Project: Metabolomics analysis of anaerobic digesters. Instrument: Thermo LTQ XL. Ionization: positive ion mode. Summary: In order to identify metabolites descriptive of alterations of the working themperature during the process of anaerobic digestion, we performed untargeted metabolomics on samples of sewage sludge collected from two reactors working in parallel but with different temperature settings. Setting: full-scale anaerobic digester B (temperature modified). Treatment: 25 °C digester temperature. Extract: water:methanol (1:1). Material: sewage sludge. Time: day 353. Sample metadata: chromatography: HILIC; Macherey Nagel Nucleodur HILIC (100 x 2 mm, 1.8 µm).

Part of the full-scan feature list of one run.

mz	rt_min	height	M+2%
617.841	9.39	9.0e3	-
67.029	9.39	8.3e3	-
197.059	9.39	7.8e3	-
336.253	9.41	3.4e4	-
524.305	9.41	1.3e4	-
81.044	9.41	1.0e4	-
124.095	9.41	9.0e3	-
158.984	9.41	8.7e3	-
60.044	9.42	3.5e5	-
170.128	9.42	1.1e5	-
192.141	9.42	7.3e4	-
260.043	9.42	2.7e4	-
138.938	9.42	2.3e4	-
348.052	9.42	2.0e4	-
379.136	9.42	1.6e4	-
354.941	9.42	1.5e4	-
382.028	9.42	1.1e4	-
406.202	9.42	1.0e4	-
60.349	9.42	8.7e3	-
202.969	9.42	7.8e3	-
81.987	9.44	4.6e4	-
179.048	9.44	4.0e4	-
158.012	9.44	3.0e4	-
289.112	9.44	1.7e4	-
260.044	9.44	1.7e4	-
288.117	9.44	1.6e4	-
288.191	9.44	1.3e4	-
363.162	9.44	9.3e3	-
114.091	9.44	9.1e3	-
146.093	9.44	8.6e3	-
140.001	9.45	2.0e5	-
158.996	9.45	1.0e5	-
287.036	9.45	5.0e4	-
286.107	9.45	4.3e4	-
286.106	9.45	2.5e4	-
398.002	9.45	1.2e4	-
144.981	9.45	8.4e3	-
196.952	9.47	1.1e5	-
201.026	9.47	3.2e4	-
182.080	9.47	1.3e4	-
112.895	9.48	2.8e4	-
286.123	9.48	1.8e4	-
150.058	9.48	1.8e4	-
324.992	9.48	1.0e4	-
419.275	9.48	9.9e3	-
136.940	9.50	2.4e5	-
165.109	9.51	6.7e4	-
182.031	9.51	1.4e4	-
256.964	9.53	1.5e4	-
189.123	9.53	1.4e4	-
326.066	9.54	3.4e4	-
384.082	9.54	2.7e4	-
304.063	9.54	1.9e4	-
237.090	9.54	1.3e4	-
269.097	9.54	9.0e3	-
246.144	9.54	7.9e3	-
294.929	9.56	2.3e4	-
286.104	9.56	2.3e4	-
204.141	9.56	2.2e4	-
256.973	9.56	2.2e4	-
268.098	9.56	1.8e4	-
80.993	9.56	1.6e4	-
423.161	9.56	1.6e4	-
98.975	9.56	1.3e4	-
687.431	9.56	9.1e3	-
274.175	9.56	9.1e3	-
158.996	9.57	8.6e4	-
219.133	9.57	3.0e4	-
309.098	9.57	2.0e4	-
567.327	9.57	1.6e4	-
345.170	9.57	1.4e4	-
315.031	9.57	1.1e4	-
262.981	9.57	1.1e4	-
118.086	9.59	9.9e4	-
479.276	9.59	3.0e4	-
278.955	9.59	2.3e4	-
316.985	9.59	2.2e4	-
254.157	9.59	9.4e3	-
223.074	9.60	1.2e4	-
165.109	9.62	7.7e4	-
268.095	9.62	1.5e4	-
136.940	9.63	2.5e5	-
430.302	9.63	2.7e4	-
546.398	9.63	1.0e4	-
337.256	9.63	9.5e3	-
60.044	9.65	3.3e5	-
219.017	9.65	7.8e4	-
81.987	9.65	4.9e4	-
178.125	9.65	3.3e4	-
410.205	9.65	1.0e4	-
183.047	9.65	9.2e3	-
120.966	9.66	1.5e5	-
325.072	9.66	5.4e4	-
364.284	9.66	5.0e4	-
297.991	9.66	2.0e4	-
145.108	9.66	1.7e4	-
394.231	9.66	8.9e3	-
701.493	9.66	8.7e3	-
122.964	9.66	8.1e3	-
88.075	9.68	1.1e5	-
